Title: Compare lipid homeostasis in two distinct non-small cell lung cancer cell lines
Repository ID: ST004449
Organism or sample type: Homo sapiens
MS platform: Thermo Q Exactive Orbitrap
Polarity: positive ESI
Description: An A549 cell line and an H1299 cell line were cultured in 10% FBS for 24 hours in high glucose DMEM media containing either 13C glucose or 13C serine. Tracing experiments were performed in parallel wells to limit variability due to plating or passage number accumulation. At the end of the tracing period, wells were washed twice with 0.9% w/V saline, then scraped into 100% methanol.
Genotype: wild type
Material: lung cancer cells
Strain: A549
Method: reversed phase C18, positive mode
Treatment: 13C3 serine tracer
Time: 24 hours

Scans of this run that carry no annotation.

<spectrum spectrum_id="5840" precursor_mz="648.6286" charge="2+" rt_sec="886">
<x>543.9999 282.2790 264.2677 252.2678 177.9641 143.7041 97.1007 95.6890 79.8365 77.1364 68.0733</x>
<y>7 12 100 23 7 6 6 5 6 6 5</y>
</spectrum>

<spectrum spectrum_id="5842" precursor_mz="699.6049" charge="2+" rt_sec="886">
<x>699.6063 697.9761 695.9274 664.6281 657.5934 483.4171 391.3061 356.4105 331.2608 321.7509 171.0139 169.0347 153.0025 144.3280 120.7989 105.0699 91.9980 87.5385</x>
<y>46 24 34 24 32 25 30 24 60 21 100 22 34 26 22 42 46 23</y>
</spectrum>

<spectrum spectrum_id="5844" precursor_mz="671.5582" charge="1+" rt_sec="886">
<x>671.5505 657.7625 355.1139 316.3944 273.2567 271.8135 144.1447 141.8152 65.9293 59.9974</x>
<y>100 13 12 11 12 12 13 10 8 8</y>
</spectrum>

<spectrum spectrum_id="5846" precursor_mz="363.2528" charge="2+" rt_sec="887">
<x>149.0231 99.1165 57.0700</x>
<y>100 4 94</y>
</spectrum>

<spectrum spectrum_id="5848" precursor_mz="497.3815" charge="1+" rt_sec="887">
<x>497.3786 426.2198 215.8121 154.8420 124.8684 80.1036 52.9819</x>
<y>100 45 49 41 42 43 38</y>
</spectrum>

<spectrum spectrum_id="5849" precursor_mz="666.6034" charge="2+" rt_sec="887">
<x>631.5622 483.8146 459.2320 382.3865 367.3191 339.2896 290.1595 264.2664 135.1163 134.4625 121.1007 100.1119 97.1013 95.0856 83.0854 81.0698 69.0698 57.0701</x>
<y>37 19 12 18 69 100 12 14 12 13 14 19 25 37 37 25 25 15</y>
</spectrum>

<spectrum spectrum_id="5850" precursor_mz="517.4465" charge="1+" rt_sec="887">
<x>485.1111 225.1603 222.0309 144.1040 120.9217 99.0016 91.9974</x>
<y>100 62 61 66 68 60 63</y>
</spectrum>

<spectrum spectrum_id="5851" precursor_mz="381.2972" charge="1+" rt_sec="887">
<x>381.2956 348.4006 272.7294 229.0016 116.0786 109.1018 94.0953 61.0787</x>
<y>100 13 12 15 12 13 14 11</y>
</spectrum>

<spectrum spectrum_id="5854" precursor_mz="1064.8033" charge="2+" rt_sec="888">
<x>430.0875 429.0878 361.0243 360.0277 359.0273 357.0673 356.0698 355.0689 300.0616 299.0609 287.0062 286.0097 285.0089 268.9761 239.0936 225.0423 223.0629 167.0551</x>
<y>10 15 14 25 98 18 36 100 22 83 10 21 90 12 12 36 13 16</y>
</spectrum>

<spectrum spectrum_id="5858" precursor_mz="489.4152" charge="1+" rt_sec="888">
<x>404.0112 325.8409 215.5607 152.3705 150.7918 134.6615 125.4715 94.6837 77.5136 63.2925 60.5041</x>
<y>100 93 82 82 78 73 85 88 80 63 79</y>
</spectrum>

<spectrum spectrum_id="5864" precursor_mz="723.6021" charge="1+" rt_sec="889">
<x>723.6000 359.9023 214.9455 214.7803 60.0557</x>
<y>100 10 11 10 12</y>
</spectrum>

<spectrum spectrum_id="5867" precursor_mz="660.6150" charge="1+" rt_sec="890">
<x>660.6141 643.5880 497.0455 400.6755 397.2753 391.3038 380.1771 281.8004 171.0137 155.0186 153.0031 50.0303</x>
<y>17 26 6 5 5 41 5 5 100 29 17 4</y>
</spectrum>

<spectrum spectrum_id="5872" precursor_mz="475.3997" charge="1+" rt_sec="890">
<x>358.3979 357.1476 355.7559 355.1146 329.8310 305.7969 184.8067 171.0137 125.0102 64.9773 58.8954 57.0780 53.9397</x>
<y>23 28 25 24 22 24 25 100 23 28 20 19 18</y>
</spectrum>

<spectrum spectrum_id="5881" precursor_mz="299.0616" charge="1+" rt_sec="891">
<x>299.0627 285.0279 283.0479 269.7601 268.9970 267.0182 135.0018 91.0573 73.0465 62.9816 52.9850</x>
<y>30 100 53 6 13 13 7 12 9 6 5</y>
</spectrum>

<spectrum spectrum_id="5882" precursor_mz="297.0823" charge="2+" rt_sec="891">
<x>299.0609 283.0297 281.0499 266.9983 265.0191 225.0422 91.0572 73.0467</x>
<y>100 21 10 3 2 3 3 3</y>
</spectrum>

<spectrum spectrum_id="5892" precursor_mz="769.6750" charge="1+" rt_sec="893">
<x>575.3381 355.4226 229.0011 214.9851 213.0064 173.1338 159.0695 133.9047</x>
<y>17 22 100 36 48 19 19 20</y>
</spectrum>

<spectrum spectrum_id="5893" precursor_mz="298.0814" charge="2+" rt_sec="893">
<x>300.0614 284.0299 283.0302 282.0504 267.9974 266.0193 226.0424 91.0571 73.0466</x>
<y>100 19 2 11 3 2 2 3 3</y>
</spectrum>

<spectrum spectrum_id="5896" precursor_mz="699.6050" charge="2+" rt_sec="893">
<x>699.6039 656.8002 405.3238 391.3029 384.3232 331.2597 262.1245 251.2937 198.0807 185.0290 171.0131 159.7553 151.1103 121.1770 84.9892 77.5464 59.8941 59.7231</x>
<y>61 24 21 45 23 66 23 21 19 38 100 21 20 21 20 24 18 18</y>
</spectrum>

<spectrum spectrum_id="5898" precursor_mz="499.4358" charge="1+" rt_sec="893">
<x>475.3981 444.3071 391.3038 239.1125 223.1178 221.1015 171.0137 155.0187 153.0029 137.0089</x>
<y>9 2 9 14 5 6 100 19 17 2</y>
</spectrum>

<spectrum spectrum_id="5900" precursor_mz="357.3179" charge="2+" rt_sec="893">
<x>294.5443 287.0062 272.7137 197.0782 195.5153 131.0888 117.0727 113.0264 105.0365 100.1396 95.0158 93.0364 91.0572 79.0208 77.0053 75.0258 73.0467 61.0106</x>
<y>3 5 3 3 3 4 4 3 9 3 100 4 4 7 16 3 3 6</y>
</spectrum>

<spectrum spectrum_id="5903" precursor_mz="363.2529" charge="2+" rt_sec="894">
<x>149.0231 99.1168 91.9972 57.0700</x>
<y>100 3 3 94</y>
</spectrum>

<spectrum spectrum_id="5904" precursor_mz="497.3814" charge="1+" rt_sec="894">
<x>497.3744 478.1077 135.9586 129.9094 70.8927 66.9701 66.9191</x>
<y>100 53 40 41 43 39 36</y>
</spectrum>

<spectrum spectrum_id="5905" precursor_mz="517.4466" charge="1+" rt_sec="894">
<x>480.0323 341.3741 215.2341 195.0786 123.0783 121.1486 90.0870</x>
<y>98 100 83 90 85 89 77</y>
</spectrum>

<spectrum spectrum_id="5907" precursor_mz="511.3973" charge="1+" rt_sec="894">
<x>511.3974 483.3470 483.2842 368.4422 350.8820 270.1794 250.0886 182.2093 174.8747</x>
<y>98 100 84 73 73 75 78 61 66</y>
</spectrum>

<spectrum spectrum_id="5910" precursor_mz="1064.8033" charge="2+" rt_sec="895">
<x>429.0880 361.0232 360.0282 359.0275 357.0669 356.0691 355.0688 301.0586 300.0614 299.0611 286.0097 285.0090 281.0497 268.9763 225.0422 223.0628 167.0552 149.0444</x>
<y>18 13 28 89 16 37 100 11 22 88 19 94 10 10 33 16 17 10</y>
</spectrum>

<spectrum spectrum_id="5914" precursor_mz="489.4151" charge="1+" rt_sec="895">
<x>205.2466 166.0448 82.0145 54.9777</x>
<y>91 100 93 72</y>
</spectrum>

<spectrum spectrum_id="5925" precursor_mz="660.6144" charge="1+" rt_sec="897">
<x>643.5907 638.6265 505.3572 407.2978 391.3055 242.2098 171.0137 155.0189 153.0033</x>
<y>18 4 5 4 33 4 100 17 17</y>
</spectrum>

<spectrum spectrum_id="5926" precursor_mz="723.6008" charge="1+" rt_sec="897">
<x>723.5993 662.6545 614.5319 519.7643 382.4587 268.9252 142.0458 51.9220</x>
<y>100 9 11 12 9 10 9 6</y>
</spectrum>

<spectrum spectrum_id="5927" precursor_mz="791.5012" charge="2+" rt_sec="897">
<x>220.7803 143.9805 130.7818 111.1165 95.0852 81.0698 68.7532 60.1640 57.0701</x>
<y>54 69 54 88 89 100 57 43 65</y>
</spectrum>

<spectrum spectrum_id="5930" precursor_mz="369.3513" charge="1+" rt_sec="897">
<x>369.3485 324.3255 215.1792 175.1479 163.1477 161.1322 149.1322 147.1166 135.1165 133.1010 123.1164 121.1012 109.1010 107.0853 97.1011 95.0853 83.0854 81.0697</x>
<y>100 36 16 31 15 67 26 61 42 16 23 21 54 18 16 44 21 35</y>
</spectrum>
